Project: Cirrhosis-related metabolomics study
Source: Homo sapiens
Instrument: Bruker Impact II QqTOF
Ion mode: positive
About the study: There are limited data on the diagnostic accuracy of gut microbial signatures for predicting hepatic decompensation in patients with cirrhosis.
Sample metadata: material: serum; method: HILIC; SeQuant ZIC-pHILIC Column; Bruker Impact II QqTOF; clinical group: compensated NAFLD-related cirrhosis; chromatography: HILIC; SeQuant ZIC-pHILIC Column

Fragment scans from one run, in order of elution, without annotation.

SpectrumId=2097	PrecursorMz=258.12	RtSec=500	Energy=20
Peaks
> 84.05 100
> 85.05 4
> 129.07 8
> 130.06 35
> 147.08 6
> 241.09 14

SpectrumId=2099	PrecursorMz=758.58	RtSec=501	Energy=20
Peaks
> 184.08 80
> 758.58 100

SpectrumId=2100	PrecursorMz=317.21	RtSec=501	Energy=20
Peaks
> 84.08 100
> 317.21 56

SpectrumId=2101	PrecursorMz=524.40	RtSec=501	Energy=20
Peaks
> 104.11 40
> 105.11 2
> 184.08 50
> 185.08 3
> 506.37 3
> 522.36 17
> 524.38 100

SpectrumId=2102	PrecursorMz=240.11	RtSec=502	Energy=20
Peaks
> 84.05 100

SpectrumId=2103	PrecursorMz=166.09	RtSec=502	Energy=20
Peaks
> 103.06 39
> 120.09 100

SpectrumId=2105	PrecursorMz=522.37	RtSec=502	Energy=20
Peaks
> 104.11 99
> 105.11 4
> 184.08 100
> 506.37 7
> 520.35 16
> 522.36 39

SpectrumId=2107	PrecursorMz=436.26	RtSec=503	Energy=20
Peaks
> 337.28 100

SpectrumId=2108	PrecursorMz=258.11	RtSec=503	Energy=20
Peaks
> 84.05 100
> 85.05 4
> 129.07 11
> 130.05 32
> 147.08 7
> 241.09 13
> 258.11 5

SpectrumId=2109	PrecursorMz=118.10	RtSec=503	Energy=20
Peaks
> 72.08 9
> 118.09 100

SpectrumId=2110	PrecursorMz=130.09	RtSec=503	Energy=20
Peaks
> 84.08 100
> 85.09 8
> 130.09 12

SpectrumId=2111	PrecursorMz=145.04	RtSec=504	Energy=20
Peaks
> 144.11 100

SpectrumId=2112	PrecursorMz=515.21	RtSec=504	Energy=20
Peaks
> 258.11 100

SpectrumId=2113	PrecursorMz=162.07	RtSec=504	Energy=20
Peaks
> 73.01 100

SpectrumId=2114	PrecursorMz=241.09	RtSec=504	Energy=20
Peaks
> 84.05 100

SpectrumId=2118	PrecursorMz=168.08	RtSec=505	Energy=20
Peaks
> 120.08 96
> 168.07 100

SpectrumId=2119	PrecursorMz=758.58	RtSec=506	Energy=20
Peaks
> 184.08 98
> 758.58 100

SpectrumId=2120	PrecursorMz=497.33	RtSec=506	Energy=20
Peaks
> 86.10 5
> 104.11 88
> 105.11 5
> 184.08 100
> 185.08 6
> 478.34 8
> 497.35 52

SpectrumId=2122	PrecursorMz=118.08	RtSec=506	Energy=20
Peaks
> 72.08 9
> 118.09 100

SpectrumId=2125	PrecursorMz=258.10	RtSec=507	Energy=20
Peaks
> 84.05 100
> 86.10 6
> 129.07 6
> 130.05 26
> 147.08 6
> 241.09 9

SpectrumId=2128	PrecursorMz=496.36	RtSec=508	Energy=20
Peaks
> 86.10 3
> 104.11 51
> 184.08 58
> 185.08 4
> 478.34 5
> 496.35 100

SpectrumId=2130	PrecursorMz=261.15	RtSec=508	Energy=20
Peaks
> 84.05 100
> 85.05 24
> 86.10 61
> 132.11 77

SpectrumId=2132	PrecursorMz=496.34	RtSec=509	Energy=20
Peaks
> 86.10 3
> 104.11 52
> 105.11 3
> 184.08 57
> 185.08 3
> 478.34 5
> 496.35 100

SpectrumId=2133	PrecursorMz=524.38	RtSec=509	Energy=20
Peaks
> 86.10 2
> 104.11 40
> 105.11 2
> 184.08 44
> 185.08 3
> 506.37 4
> 522.36 16
> 524.38 100

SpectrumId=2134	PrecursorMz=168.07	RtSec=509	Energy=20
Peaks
> 120.08 100
> 168.07 99

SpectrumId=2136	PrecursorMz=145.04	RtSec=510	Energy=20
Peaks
> 144.11 100

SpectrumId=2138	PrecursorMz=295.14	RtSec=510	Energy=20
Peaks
> 84.05 50
> 120.09 100
> 166.09 90

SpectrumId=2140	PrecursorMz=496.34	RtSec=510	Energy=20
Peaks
> 86.10 2
> 104.11 51
> 105.11 2
> 184.08 56
> 185.08 3
> 478.34 5
> 496.35 100

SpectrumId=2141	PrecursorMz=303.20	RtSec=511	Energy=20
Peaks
> 70.07 100
> 116.07 20
> 303.20 53

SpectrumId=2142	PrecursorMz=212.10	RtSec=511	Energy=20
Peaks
> 212.10 100

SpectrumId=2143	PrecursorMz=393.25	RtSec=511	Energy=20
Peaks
> 155.02 100

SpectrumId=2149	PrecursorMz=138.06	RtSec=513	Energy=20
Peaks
> 138.06 100

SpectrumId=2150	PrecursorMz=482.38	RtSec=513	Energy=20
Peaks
> 104.11 100
> 184.08 20
> 480.35 30
> 482.37 90

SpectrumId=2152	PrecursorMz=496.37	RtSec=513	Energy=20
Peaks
> 86.10 3
> 104.11 53
> 105.11 3
> 184.08 56
> 185.08 3
> 478.34 5
> 496.35 100

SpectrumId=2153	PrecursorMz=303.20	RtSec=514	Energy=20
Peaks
> 70.07 100
> 115.09 16
> 116.07 15
> 240.16 13
> 303.20 44

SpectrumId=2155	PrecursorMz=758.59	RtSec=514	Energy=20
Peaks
> 184.08 83
> 758.58 100

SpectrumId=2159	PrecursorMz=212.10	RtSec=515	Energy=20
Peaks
> 212.10 100

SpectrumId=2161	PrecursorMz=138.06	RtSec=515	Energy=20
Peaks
> 92.05 16
> 94.07 25
> 138.06 100

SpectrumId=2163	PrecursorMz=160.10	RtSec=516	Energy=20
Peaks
> 73.01 50
> 114.13 71
> 160.10 100

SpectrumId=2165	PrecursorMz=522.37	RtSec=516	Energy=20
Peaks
> 104.11 93
> 105.11 4
> 184.08 100
> 185.08 5
> 506.36 9
> 520.35 13
> 522.36 37

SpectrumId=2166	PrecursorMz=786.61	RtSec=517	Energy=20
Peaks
> 184.08 100
> 784.60 41
> 786.61 92

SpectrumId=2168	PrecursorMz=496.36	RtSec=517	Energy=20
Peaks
> 86.10 3
> 104.11 49
> 105.11 3
> 184.08 52
> 185.08 3
> 478.34 6
> 496.35 100

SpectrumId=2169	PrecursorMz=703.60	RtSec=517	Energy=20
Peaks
> 184.08 100
> 185.08 5
> 701.57 10
> 703.58 44

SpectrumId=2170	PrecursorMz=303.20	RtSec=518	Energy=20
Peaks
> 70.07 100
> 115.09 15
> 303.20 33

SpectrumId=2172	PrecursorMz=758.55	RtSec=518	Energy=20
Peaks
> 184.08 100
> 758.58 86

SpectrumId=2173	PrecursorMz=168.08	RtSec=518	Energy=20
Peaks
> 120.09 90
> 168.07 100

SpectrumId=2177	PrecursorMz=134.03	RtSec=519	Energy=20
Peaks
> 88.03 100

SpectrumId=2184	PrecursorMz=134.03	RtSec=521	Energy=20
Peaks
> 88.03 100
> 134.03 16

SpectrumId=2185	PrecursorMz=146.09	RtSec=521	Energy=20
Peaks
> 82.07 66
> 100.08 100

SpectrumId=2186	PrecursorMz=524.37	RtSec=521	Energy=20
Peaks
> 86.10 2
> 104.11 47
> 105.11 3
> 184.08 51
> 185.08 4
> 506.37 4
> 522.36 16
> 524.38 100

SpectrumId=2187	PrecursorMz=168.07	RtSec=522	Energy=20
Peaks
> 103.06 26
> 120.09 100
> 168.08 35
